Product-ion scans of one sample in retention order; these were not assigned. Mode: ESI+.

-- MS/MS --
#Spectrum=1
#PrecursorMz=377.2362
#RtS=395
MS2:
1) 87.044;9
2) 97.104;5
3) 105.002;26
4) 119.017;100
5) 120.021;10
6) 121.013;10
7) 123.010;8
8) 137.028;8
9) 137.134;6
10) 186.919;6
11) 191.041;29
12) 209.051;8
13) 233.828;5
14) 241.241;5
15) 259.951;6
16) 291.193;13
17) 321.229;5
18) 339.155;9
19) 345.200;8
20) 359.238;9
21) 359.262;9
22) 377.239;58

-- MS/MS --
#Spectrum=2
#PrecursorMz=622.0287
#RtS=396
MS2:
1) 77.006;4
2) 157.005;5
3) 227.927;5
4) 249.895;4
5) 285.966;5
6) 291.941;6
7) 319.228;6
8) 321.240;78
9) 322.248;14
10) 323.222;10
11) 329.223;5
12) 331.131;5
13) 331.960;6
14) 365.212;4
15) 393.972;4
16) 405.199;4
17) 452.122;4
18) 539.952;5
19) 540.002;7
20) 558.093;4
21) 620.324;11
22) 622.026;100

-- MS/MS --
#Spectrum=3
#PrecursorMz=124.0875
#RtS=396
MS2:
1) 84.959;29
2) 113.961;26
3) 116.974;19
4) 124.089;100

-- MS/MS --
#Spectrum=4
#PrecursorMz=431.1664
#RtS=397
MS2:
1) 113.965;52
2) 170.000;10
3) 191.048;11
4) 193.918;13
5) 211.928;64
6) 213.924;18
7) 234.943;26
8) 267.089;11
9) 269.155;56
10) 287.166;46
11) 311.125;10
12) 349.109;11
13) 353.187;12
14) 367.122;39
15) 385.140;27
16) 387.179;13
17) 389.149;14
18) 391.128;13
19) 408.152;55
20) 409.159;25
21) 427.171;12
22) 429.320;100

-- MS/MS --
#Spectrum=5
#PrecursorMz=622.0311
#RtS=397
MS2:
1) 135.948;3
2) 179.014;3
3) 213.045;3
4) 229.978;4
5) 267.022;3
6) 273.105;4
7) 284.157;3
8) 287.941;3
9) 321.243;40
10) 322.245;13
11) 323.218;7
12) 341.219;4
13) 373.973;3
14) 393.959;4
15) 413.977;3
16) 421.190;4
17) 475.995;6
18) 541.015;3
19) 554.997;4
20) 556.159;3
21) 619.435;6
22) 622.033;100

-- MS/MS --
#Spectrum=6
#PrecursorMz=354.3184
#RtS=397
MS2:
1) 98.033;31
2) 101.035;26
3) 111.116;52
4) 117.073;34
5) 118.034;33
6) 227.040;30
7) 250.953;28
8) 253.105;52
9) 277.206;25
10) 279.239;36
11) 295.339;23
12) 308.178;30
13) 310.343;22
14) 310.853;31
15) 313.134;42
16) 313.291;23
17) 323.200;35
18) 331.301;100
19) 332.299;28
20) 333.842;38
21) 336.303;45
22) 339.233;25

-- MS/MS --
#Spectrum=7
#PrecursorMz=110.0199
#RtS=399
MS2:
1) 87.004;100

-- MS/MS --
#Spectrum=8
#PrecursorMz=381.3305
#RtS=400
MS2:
1) 109.102;5
2) 120.997;5
3) 129.052;4
4) 137.135;7
5) 179.065;6
6) 184.069;4
7) 190.122;4
8) 230.985;5
9) 255.136;4
10) 260.247;4
11) 276.104;5
12) 282.951;5
13) 309.173;6
14) 337.176;5
15) 340.158;6
16) 341.247;4
17) 351.836;5
18) 357.993;4
19) 358.837;4
20) 379.230;5
21) 379.286;7
22) 381.330;100

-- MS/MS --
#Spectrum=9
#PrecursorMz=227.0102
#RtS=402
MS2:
1) 105.934;14
2) 113.964;100
3) 131.976;15
4) 143.974;18
5) 145.966;14
6) 179.976;17
7) 183.108;7
8) 185.984;87
9) 186.956;10
10) 186.978;10
11) 187.059;5
12) 203.889;10
13) 204.007;19
14) 205.991;18
15) 209.182;18
16) 227.010;12

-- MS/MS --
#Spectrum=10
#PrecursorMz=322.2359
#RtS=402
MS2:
1) 95.090;6
2) 105.117;6
3) 154.050;19
4) 155.018;8
5) 209.104;8
6) 219.039;8
7) 281.138;8
8) 281.207;100
9) 282.219;26
10) 288.025;3
11) 297.865;6
12) 301.122;10
13) 305.257;4
14) 322.239;27

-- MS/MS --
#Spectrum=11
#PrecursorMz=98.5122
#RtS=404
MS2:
1) 79.002;66
2) 82.998;47
3) 87.005;91
4) 90.947;100
5) 96.008;75

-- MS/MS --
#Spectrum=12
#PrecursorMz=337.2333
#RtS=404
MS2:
1) 111.103;5
2) 117.946;7
3) 123.118;13
4) 135.014;41
5) 135.068;9
6) 153.020;100
7) 159.027;9
8) 199.165;7
9) 216.033;19
10) 230.051;10
11) 241.956;14
12) 276.899;9
13) 288.009;5
14) 295.872;13
15) 297.822;10
16) 301.250;7
17) 311.197;6
18) 317.237;10
19) 319.285;10
20) 321.205;26
21) 322.397;6
22) 337.238;32

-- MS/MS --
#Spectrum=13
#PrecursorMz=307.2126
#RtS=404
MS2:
1) 115.983;22
2) 123.008;9
3) 137.002;16
4) 139.021;15
5) 142.040;24
6) 157.011;13
7) 159.967;15
8) 205.113;14
9) 206.121;20
10) 208.980;14
11) 213.960;15
12) 221.877;4
13) 223.110;21
14) 223.995;15
15) 224.114;14
16) 261.939;19
17) 278.075;19
18) 280.138;15
19) 286.051;15
20) 289.194;23
21) 305.291;12
22) 307.209;100

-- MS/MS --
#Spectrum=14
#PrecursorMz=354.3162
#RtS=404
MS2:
1) 123.037;51
2) 133.097;44
3) 151.099;50
4) 188.130;56
5) 197.229;49
6) 207.059;49
7) 219.206;32
8) 235.894;42
9) 237.005;64
10) 242.959;74
11) 253.227;47
12) 257.063;45
13) 295.293;59
14) 296.271;52
15) 313.297;41
16) 314.233;52
17) 319.293;40
18) 331.309;100
19) 333.310;34
20) 336.326;44
21) 339.228;41
22) 342.254;56

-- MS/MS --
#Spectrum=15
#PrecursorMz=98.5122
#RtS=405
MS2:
1) 78.001;35
2) 87.003;32
3) 90.507;21
4) 98.511;100

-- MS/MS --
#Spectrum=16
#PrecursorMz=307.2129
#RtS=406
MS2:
1) 85.101;11
2) 108.073;7
3) 120.994;8
4) 121.012;32
5) 125.056;10
6) 125.095;9
7) 137.098;10
8) 141.961;10
9) 153.002;10
10) 166.170;8
11) 169.197;8
12) 171.010;10
13) 205.107;9
14) 223.119;32
15) 225.123;10
16) 237.221;9
17) 239.898;8
18) 242.997;8
19) 246.136;8
20) 248.855;8
21) 289.198;11
22) 307.214;100

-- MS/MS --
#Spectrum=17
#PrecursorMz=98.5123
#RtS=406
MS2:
1) 77.998;98
2) 87.002;100

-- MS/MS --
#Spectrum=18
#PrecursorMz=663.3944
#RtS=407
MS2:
1) 119.090;56
2) 184.071;64
3) 190.972;71
4) 267.112;57
5) 283.055;62
6) 321.263;58
7) 341.179;90
8) 343.197;94
9) 345.198;100
10) 349.233;55
11) 361.252;62
12) 363.296;61
13) 382.191;62
14) 401.251;89
15) 402.247;89
16) 432.920;58
17) 448.230;66
18) 542.294;74
19) 543.385;70
20) 584.476;62
21) 619.392;80
22) 638.004;56

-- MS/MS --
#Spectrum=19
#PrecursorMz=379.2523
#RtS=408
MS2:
1) 103.022;29
2) 104.022;8
3) 120.982;7
4) 133.976;9
5) 174.021;10
6) 175.042;100
7) 176.047;11
8) 192.035;13
9) 193.053;37
10) 204.033;8
11) 209.004;9
12) 209.044;8
13) 210.191;8
14) 251.147;7
15) 313.148;9
16) 338.174;9
17) 346.205;8
18) 354.180;7
19) 358.188;9
20) 361.231;23
21) 363.255;8
22) 377.238;9

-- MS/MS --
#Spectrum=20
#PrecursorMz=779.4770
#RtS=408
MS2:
1) 90.977;6
2) 184.071;9
3) 243.938;4
4) 249.090;5
5) 263.179;4
6) 328.094;4
7) 340.307;5
8) 380.772;4
9) 399.223;23
10) 401.233;100
11) 402.238;14
12) 403.227;6
13) 419.052;5
14) 443.238;7
15) 550.930;6
16) 601.469;6
17) 602.495;5
18) 618.779;5
19) 630.424;4
20) 657.109;4
21) 694.000;6
22) 747.245;5

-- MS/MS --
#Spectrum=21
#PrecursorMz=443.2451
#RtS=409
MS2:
1) 139.109;4
2) 190.047;3
3) 191.100;4
4) 197.132;4
5) 198.123;5
6) 225.066;3
7) 244.954;3
8) 287.146;3
9) 312.044;3
10) 342.243;3
11) 357.208;5
12) 368.243;3
13) 384.875;4
14) 385.201;16
15) 386.193;7
16) 419.042;3
17) 419.224;4
18) 433.807;3
19) 435.215;3
20) 436.661;5
21) 439.044;4
22) 443.244;100

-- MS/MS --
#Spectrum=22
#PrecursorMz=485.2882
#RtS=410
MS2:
1) 83.051;40
2) 127.071;44
3) 133.103;60
4) 134.105;65
5) 151.056;65
6) 153.112;56
7) 169.090;46
8) 177.127;39
9) 180.111;52
10) 187.061;44
11) 199.045;37
12) 234.182;42
13) 247.986;38
14) 289.280;53
15) 296.074;39
16) 379.205;53
17) 405.193;41
18) 450.195;45
19) 468.298;39
20) 483.282;38
21) 483.415;37
22) 485.283;100

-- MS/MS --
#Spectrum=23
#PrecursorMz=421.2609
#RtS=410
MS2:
1) 97.062;18
2) 127.021;20
3) 145.033;70
4) 157.030;26
5) 171.134;18
6) 175.045;100
7) 177.046;30
8) 178.090;19
9) 184.072;19
10) 195.036;59
11) 199.039;31
12) 217.054;43
13) 220.983;22
14) 233.086;23
15) 235.060;20
16) 333.165;17
17) 340.184;21
18) 355.887;21
19) 359.216;18
20) 361.243;94
21) 377.275;19
22) 403.270;21

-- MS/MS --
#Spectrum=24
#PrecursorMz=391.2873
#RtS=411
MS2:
1) 83.085;21
2) 85.065;22
3) 102.986;30
4) 105.000;61
5) 114.093;21
6) 119.014;24
7) 120.994;36
8) 123.013;21
9) 123.115;20
10) 126.917;20
11) 167.184;33
12) 169.050;27
13) 169.198;30
14) 177.086;25
15) 208.098;24
16) 241.188;23
17) 263.163;20
18) 289.181;24
19) 307.197;33
20) 373.273;100
21) 375.262;23
22) 377.229;43

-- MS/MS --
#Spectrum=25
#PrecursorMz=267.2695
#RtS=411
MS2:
1) 81.068;55
2) 95.078;45
3) 97.093;31
4) 109.097;36
5) 123.121;41
6) 151.146;24
7) 168.982;45
8) 169.157;35
9) 176.157;38
10) 200.067;46
11) 206.092;24
12) 225.225;35
13) 228.918;18
14) 244.961;30
15) 245.989;17
16) 250.259;14
17) 251.237;28
18) 267.272;100

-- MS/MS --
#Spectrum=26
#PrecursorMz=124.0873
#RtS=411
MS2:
1) 103.957;18
2) 113.962;9
3) 124.085;100

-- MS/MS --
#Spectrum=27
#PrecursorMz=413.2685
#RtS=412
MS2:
1) 156.057;16
2) 173.062;43
3) 179.016;13
4) 184.081;19
5) 219.214;18
6) 257.108;14
7) 264.269;14
8) 273.066;19
9) 295.194;15
10) 302.144;15
11) 307.132;13
12) 313.191;14
13) 315.159;15
14) 331.155;16
15) 333.130;16
16) 367.227;14
17) 371.209;15
18) 387.252;15
19) 388.303;14
20) 391.207;19
21) 403.201;13
22) 413.271;100

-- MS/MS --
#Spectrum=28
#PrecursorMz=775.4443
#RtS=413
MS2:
1) 173.061;20
2) 184.079;56
3) 239.994;20
4) 266.927;19
5) 281.196;19
6) 313.214;23
7) 340.272;18
8) 354.213;20
9) 363.216;19
10) 365.182;17
11) 399.217;100
12) 413.257;23
13) 415.259;16
14) 423.026;16
15) 479.039;17
16) 484.868;19
17) 524.383;18
18) 571.357;25
19) 625.367;17
20) 736.165;18
21) 737.336;22
22) 773.413;18

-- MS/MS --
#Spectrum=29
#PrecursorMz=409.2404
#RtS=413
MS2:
1) 97.974;7
2) 113.966;6
3) 125.145;6
4) 183.802;6
5) 184.073;29
6) 201.008;7
7) 243.044;6
8) 264.266;19
9) 299.211;6
10) 303.192;7
11) 312.176;33
12) 313.177;8
13) 346.172;10
14) 348.302;6
15) 364.149;7
16) 364.187;8
17) 367.237;15
18) 369.155;7
19) 387.198;8
20) 388.178;6
21) 407.316;16
22) 409.237;100

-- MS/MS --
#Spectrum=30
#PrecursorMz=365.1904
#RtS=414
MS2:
1) 147.121;12
2) 159.011;11
3) 177.019;49
4) 179.016;24
5) 233.094;15
6) 279.105;25
7) 281.114;35
8) 283.136;65
9) 285.136;12
10) 297.116;13
11) 299.130;34
12) 300.132;14
13) 301.146;100
14) 303.143;18
15) 317.160;14
16) 319.155;87
17) 324.164;62
18) 338.170;13
19) 339.169;20
20) 342.178;66
21) 343.174;21
22) 344.171;13

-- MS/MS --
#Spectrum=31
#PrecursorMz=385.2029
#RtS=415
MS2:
1) 179.000;6
2) 224.083;6
3) 247.057;8
4) 260.052;10
5) 267.163;6
6) 283.145;9
7) 284.164;6
8) 301.147;7
9) 304.201;9
10) 311.156;5
11) 314.969;5
12) 319.158;6
13) 342.177;7
14) 358.218;6
15) 360.156;6
16) 368.263;5
17) 379.196;9
18) 381.085;6
19) 383.173;7
20) 383.200;11
21) 383.248;12
22) 385.202;100

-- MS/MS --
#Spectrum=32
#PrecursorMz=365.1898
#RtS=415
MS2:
1) 155.031;13
2) 175.147;11
3) 185.012;14
4) 195.033;12
5) 196.978;10
6) 281.127;39
7) 283.132;49
8) 285.135;27
9) 297.131;11
10) 299.139;19
11) 301.145;87
12) 302.139;16
13) 303.149;15
14) 319.156;100
15) 320.126;11
16) 322.146;22
17) 324.159;49
18) 325.176;13
19) 342.174;74
20) 344.167;13
21) 360.194;13
22) 363.247;12

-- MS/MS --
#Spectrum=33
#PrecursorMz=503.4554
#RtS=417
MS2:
1) 101.073;8
2) 111.112;5
3) 123.116;18
4) 124.165;4
5) 184.069;4
6) 230.216;5
7) 243.088;4
8) 256.001;4
9) 263.886;4
10) 314.978;4
11) 335.142;4
12) 347.282;5
13) 364.325;7
14) 392.158;6
15) 400.738;4
16) 430.366;23
17) 431.379;11
18) 463.056;4
19) 469.255;4
20) 470.117;4
21) 485.278;5
22) 503.455;100

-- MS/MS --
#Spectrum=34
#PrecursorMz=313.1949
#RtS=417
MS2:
1) 117.012;9
2) 117.994;14
3) 120.015;11
4) 123.042;13
5) 141.962;11
6) 145.006;71
7) 145.990;10
8) 149.136;10
9) 152.145;8
10) 165.106;10
11) 170.196;9
12) 193.101;14
13) 215.097;9
14) 239.883;10
15) 253.290;9
16) 256.240;11
17) 271.272;10
18) 272.884;10
19) 279.232;10
20) 286.182;10
21) 294.256;17
22) 313.193;100

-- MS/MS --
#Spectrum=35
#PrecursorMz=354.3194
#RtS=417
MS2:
1) 99.064;23
2) 109.102;60
3) 113.076;29
4) 145.089;24
5) 157.082;26
6) 157.124;22
7) 161.095;26
8) 165.176;30
9) 166.100;29
10) 190.972;22
11) 245.229;50
12) 269.116;24
13) 295.945;23
14) 313.294;71
15) 315.112;25
16) 331.299;100
17) 332.212;25
18) 332.306;55
19) 336.299;27
20) 336.328;29
21) 339.308;22
22) 352.328;24

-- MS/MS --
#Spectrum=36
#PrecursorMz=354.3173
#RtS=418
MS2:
1) 77.006;45
2) 101.041;27
3) 121.069;41
4) 131.093;34
5) 168.041;35
6) 175.134;38
7) 205.984;33
8) 234.901;38
9) 286.885;27
10) 297.284;32
11) 299.164;34
12) 313.250;36
13) 313.287;31
14) 314.296;35
15) 319.188;30
16) 331.303;100
17) 332.306;55
18) 338.339;33
19) 343.100;28
20) 352.297;45
21) 352.354;32
22) 354.317;91

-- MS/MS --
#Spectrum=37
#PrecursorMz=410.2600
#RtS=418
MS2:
1) 170.033;11
2) 184.073;100
3) 207.039;26
4) 218.040;13
5) 225.042;15
6) 249.172;13
7) 256.840;11
8) 264.264;45
9) 274.166;14
10) 289.201;33
11) 341.336;13
12) 353.284;15
13) 368.219;18
14) 369.153;14
15) 370.235;14
16) 379.197;17
17) 385.141;17
18) 386.219;13
19) 388.266;14
20) 390.339;11
21) 392.389;12
22) 393.228;20

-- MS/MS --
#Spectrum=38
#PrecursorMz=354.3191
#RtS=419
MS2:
1) 95.020;20
2) 100.111;20
3) 117.074;16
4) 123.128;12
5) 127.082;13
6) 137.135;12
7) 149.007;13
8) 167.125;16
9) 184.105;18
10) 195.144;13
11) 213.137;13
12) 255.159;12
13) 263.232;14
14) 295.226;16
15) 308.248;11
16) 309.326;16
17) 331.303;50
18) 332.230;12
19) 335.288;12
20) 337.208;11
21) 338.341;14
22) 354.319;100

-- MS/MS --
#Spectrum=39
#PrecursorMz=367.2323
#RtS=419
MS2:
1) 108.015;6
2) 113.075;8
3) 175.144;5
4) 176.158;10
5) 184.080;7
6) 232.002;5
7) 264.205;5
8) 301.211;5
9) 308.249;6
10) 312.176;32
11) 313.175;12
12) 313.295;5
13) 315.062;7
14) 331.301;4
15) 333.074;4
16) 344.202;5
17) 345.152;4
18) 346.246;5
19) 365.159;6
20) 365.251;5
21) 365.301;7
22) 367.230;100

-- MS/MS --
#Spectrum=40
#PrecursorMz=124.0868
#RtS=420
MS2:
1) 105.948;12
2) 109.941;20
3) 113.963;9
4) 115.962;17
5) 116.971;13
6) 124.089;100

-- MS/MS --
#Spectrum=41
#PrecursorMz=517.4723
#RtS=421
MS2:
1) 109.101;5
2) 123.118;15
3) 153.168;5
4) 165.083;5
5) 173.002;7
6) 189.124;5
7) 201.976;6
8) 255.141;5
9) 257.209;5
10) 264.269;5
11) 267.077;5
12) 279.299;6
13) 293.106;6
14) 377.333;6
15) 395.140;5
16) 425.243;5
17) 442.368;15
18) 443.379;7
19) 444.388;7
20) 515.301;5
21) 515.453;49
22) 517.470;100

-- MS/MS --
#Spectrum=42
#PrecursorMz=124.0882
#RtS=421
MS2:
1) 113.964;57
2) 124.087;100

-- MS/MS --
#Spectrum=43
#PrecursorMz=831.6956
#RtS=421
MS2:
1) 174.982;3
2) 177.084;4
3) 184.073;100
4) 185.079;6
5) 355.076;4
6) 410.416;4
7) 413.900;4
8) 438.177;4
9) 490.380;3
10) 505.131;3
11) 559.401;4
12) 579.048;3
13) 619.368;4
14) 626.259;3
15) 647.267;3
16) 764.003;4
17) 829.680;6
18) 829.716;5
19) 831.702;50

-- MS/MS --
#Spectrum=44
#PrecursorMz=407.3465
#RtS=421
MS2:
1) 133.030;21
2) 149.135;25
3) 162.061;20
4) 184.073;100
5) 185.081;33
6) 195.123;19
7) 200.004;24
8) 205.053;21
9) 223.055;25
10) 236.051;22
11) 247.240;22
12) 264.267;54
13) 279.151;20
14) 298.082;18
15) 319.157;19
16) 328.264;32
17) 345.199;18
18) 366.192;31
19) 374.754;23
20) 375.267;17
21) 385.768;18
22) 398.839;21

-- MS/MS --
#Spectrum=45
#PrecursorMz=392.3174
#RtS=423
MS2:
1) 104.978;25
2) 120.996;62
3) 123.119;29
4) 124.015;28
5) 151.078;30
6) 170.154;29
7) 177.086;100
8) 207.095;42
9) 249.121;28
10) 283.150;29
11) 291.202;37
12) 309.153;26
13) 314.176;29
14) 315.148;44
15) 328.174;29
16) 332.195;28
17) 336.317;91
18) 349.157;33
19) 349.248;27
20) 355.321;28
21) 370.202;36
22) 390.383;29

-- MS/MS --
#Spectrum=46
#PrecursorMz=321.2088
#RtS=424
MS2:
1) 83.086;11
2) 85.103;12
3) 102.985;41
4) 120.994;64
5) 135.010;100
6) 136.002;10
7) 172.039;12
8) 177.969;6
9) 187.987;9
10) 208.101;6
11) 230.963;12
12) 241.205;9
13) 264.873;6
14) 278.246;8
15) 279.251;14
16) 289.182;8
17) 291.205;7
18) 302.290;7
19) 303.181;8
20) 304.272;10
21) 305.242;9
22) 319.235;8

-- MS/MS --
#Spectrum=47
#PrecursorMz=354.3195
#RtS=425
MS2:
1) 99.112;13
2) 102.044;27
3) 105.067;12
4) 111.110;11
5) 115.087;13
6) 131.077;11
7) 147.091;12
8) 159.021;14
9) 161.097;11
10) 187.026;13
11) 263.236;14
12) 270.799;13
13) 303.188;11
14) 313.289;12
15) 313.302;12
16) 319.176;11
17) 331.300;100
18) 332.291;12
19) 332.822;11
20) 335.158;12
21) 351.089;11
22) 354.321;83

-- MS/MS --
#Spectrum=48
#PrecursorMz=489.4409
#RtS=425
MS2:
1) 113.964;10
2) 155.986;10
3) 165.073;13
4) 167.102;9
5) 171.031;9
6) 214.036;9
7) 222.201;9
8) 228.122;9
9) 241.072;11
10) 245.091;12
11) 302.132;12
12) 306.279;10
13) 350.304;11
14) 416.349;27
15) 417.344;10
16) 433.258;9
17) 447.185;14
18) 453.312;9
19) 467.672;10
20) 484.044;10
21) 487.307;33
22) 489.441;100

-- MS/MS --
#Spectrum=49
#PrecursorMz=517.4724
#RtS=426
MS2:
1) 123.116;14
2) 133.088;6
3) 141.054;6
4) 168.107;6
5) 177.995;5
6) 191.186;6
7) 205.168;6
8) 221.117;5
9) 258.004;6
10) 277.286;5
11) 298.151;5
12) 333.318;6
13) 350.338;6
14) 353.116;5
15) 421.353;9
16) 434.004;5
17) 442.360;13
18) 443.367;6
19) 444.377;18
20) 445.391;6
21) 515.459;69
22) 517.469;100

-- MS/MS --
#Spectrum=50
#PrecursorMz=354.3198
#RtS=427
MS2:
1) 85.100;24
2) 111.064;17
3) 238.063;19
4) 238.922;20
5) 254.186;20
6) 257.806;16
7) 267.080;24
8) 281.258;14
9) 287.237;18
10) 293.088;13
11) 293.265;13
12) 294.030;16
13) 295.231;16
14) 301.275;18
15) 303.275;19
16) 313.297;48
17) 331.304;42
18) 332.279;17
19) 332.306;59
20) 338.310;18
21) 352.361;13
22) 354.322;100

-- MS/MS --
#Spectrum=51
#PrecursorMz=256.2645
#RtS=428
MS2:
1) 88.076;13
2) 116.969;27
3) 139.112;11
4) 147.957;27
5) 162.141;21
6) 162.984;17
7) 172.003;20
8) 189.002;17
9) 190.005;13
10) 201.863;17
11) 207.074;17
12) 213.247;24
13) 214.891;24
14) 219.211;16
15) 229.099;10
16) 231.868;18
17) 232.902;22
18) 237.180;20
19) 237.217;15
20) 240.193;17
21) 249.957;13
22) 256.266;100

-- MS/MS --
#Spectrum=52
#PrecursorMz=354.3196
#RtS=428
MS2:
1) 100.077;12
2) 113.090;13
3) 125.134;11
4) 149.131;9
5) 151.007;16
6) 155.142;14
7) 169.189;13
8) 209.134;10
9) 235.244;14
10) 256.073;10
11) 263.239;11
12) 292.138;13
13) 308.270;10
14) 313.294;12
15) 314.156;11
16) 314.298;11
17) 314.381;8
18) 329.284;9
19) 331.302;59
20) 337.219;35
21) 352.248;13
22) 354.315;100

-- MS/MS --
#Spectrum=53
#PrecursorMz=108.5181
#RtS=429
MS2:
1) 89.516;4
2) 96.008;31
3) 97.512;27
4) 98.510;100
5) 100.520;22

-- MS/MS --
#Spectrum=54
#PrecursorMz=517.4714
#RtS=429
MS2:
1) 123.116;23
2) 189.962;3
3) 193.089;3
4) 197.018;4
5) 236.164;4
6) 295.189;3
7) 349.259;7
8) 371.230;3
9) 372.179;4
10) 376.316;10
11) 378.337;10
12) 379.344;4
13) 421.359;3
14) 424.362;4
15) 442.369;15
16) 443.373;4
17) 444.384;18
18) 445.383;7
19) 446.380;4
20) 515.356;5
21) 515.454;43
22) 517.473;100

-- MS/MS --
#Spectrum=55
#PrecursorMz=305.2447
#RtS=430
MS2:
1) 93.072;65
2) 95.045;90
3) 96.091;71
4) 119.083;88
5) 121.065;38
6) 135.077;77
7) 135.115;70
8) 137.129;85
9) 163.148;13
10) 172.952;46
11) 185.124;63
12) 191.147;98
13) 195.143;65
14) 200.867;66
15) 218.960;38
16) 221.154;61
17) 243.207;58
18) 259.047;90
19) 265.234;33
20) 280.872;100
21) 280.901;42
22) 287.230;36

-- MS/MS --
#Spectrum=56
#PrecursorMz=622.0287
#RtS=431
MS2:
1) 151.145;4
2) 248.918;5
3) 251.972;6
4) 266.005;4
5) 274.928;7
6) 282.276;7
7) 288.932;9
8) 290.930;6
9) 338.998;4
10) 340.260;5
11) 340.806;5
12) 342.242;5
13) 343.187;5
14) 343.230;5
15) 343.262;12
16) 378.110;7
17) 393.975;6
18) 435.280;5
19) 509.348;5
20) 515.970;5
21) 606.516;5
22) 622.028;100

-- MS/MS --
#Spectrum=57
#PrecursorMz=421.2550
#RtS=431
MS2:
1) 113.094;13
2) 121.001;15
3) 127.105;10
4) 141.127;11
5) 142.068;17
6) 156.991;14
7) 169.025;11
8) 186.023;12
9) 215.061;10
10) 223.161;12
11) 301.055;10
12) 325.273;12
13) 354.204;11
14) 360.219;12
15) 379.771;11
16) 380.226;12
17) 382.196;15
18) 382.243;10
19) 391.177;10
20) 405.225;11
21) 405.361;10
22) 421.255;100

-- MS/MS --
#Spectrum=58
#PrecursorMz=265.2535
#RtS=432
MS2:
1) 109.100;54
2) 111.117;100
3) 123.118;92
4) 149.128;76
5) 155.139;94
6) 192.174;78
7) 219.968;46
8) 234.982;45
9) 245.038;62
10) 246.228;51
11) 247.223;42
12) 247.244;61
13) 249.214;37
14) 262.084;87

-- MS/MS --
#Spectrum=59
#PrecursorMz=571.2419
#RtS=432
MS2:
1) 187.020;17
2) 227.038;17
3) 228.122;5
4) 239.993;5
5) 260.022;7
6) 288.017;16
7) 291.223;5
8) 304.011;100
9) 305.016;16
10) 305.996;4
11) 313.015;8
12) 331.022;59
13) 332.022;10
14) 333.015;7
15) 372.052;5
16) 472.196;28
17) 473.206;8
18) 474.190;8
19) 499.208;46
20) 500.215;9
21) 501.210;7
22) 540.494;5

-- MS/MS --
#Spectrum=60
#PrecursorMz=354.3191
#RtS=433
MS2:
1) 109.071;22
2) 111.062;13
3) 111.121;19
4) 113.074;14
5) 125.076;15
6) 139.150;18
7) 139.973;15
8) 167.122;25
9) 187.022;19
10) 195.120;22
11) 225.224;23
12) 227.173;25
13) 237.181;22
14) 266.248;16
15) 312.174;20
16) 313.280;18
17) 319.294;14
18) 331.301;100
19) 336.322;16
20) 337.327;30
21) 348.897;13
22) 354.319;51

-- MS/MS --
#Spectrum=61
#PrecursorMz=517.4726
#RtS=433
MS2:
1) 123.114;6
2) 124.119;2
3) 166.086;2
4) 187.152;2
5) 210.146;2
6) 217.154;2
7) 224.163;2
8) 236.160;2
9) 279.212;2
10) 361.301;2
11) 376.314;2
12) 378.329;2
13) 379.336;2
14) 442.366;2
15) 443.370;4
16) 444.339;2
17) 444.379;11
18) 445.383;3
19) 446.392;2
20) 471.001;2
21) 515.460;18
22) 517.472;100

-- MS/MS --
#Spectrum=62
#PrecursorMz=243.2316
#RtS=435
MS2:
1) 95.085;98
2) 117.090;60
3) 125.095;100
4) 145.127;98
5) 178.961;73
6) 187.167;33
7) 200.870;69
8) 228.859;58

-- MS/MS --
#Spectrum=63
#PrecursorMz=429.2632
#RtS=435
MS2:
1) 83.088;5
2) 95.084;4
3) 129.058;6
4) 141.128;5
5) 184.073;15
6) 210.035;4
7) 238.914;5
8) 240.232;6
9) 270.156;5
10) 289.179;6
11) 304.234;7
12) 311.165;4
13) 314.188;5
14) 329.181;6
15) 334.167;5
16) 336.176;4
17) 337.949;4
18) 358.278;6
19) 381.210;8
20) 427.237;17
21) 427.348;12
22) 429.265;100

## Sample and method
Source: Homo sapiens
Instrument: maXis
Material: saliva
Method: C18 reverse phase, ESI positive, maXis
Extract: methanol-water (4:1)
Clinical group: severe dental caries
Dentition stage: Mixed
Study: Children Saliva
MassIVE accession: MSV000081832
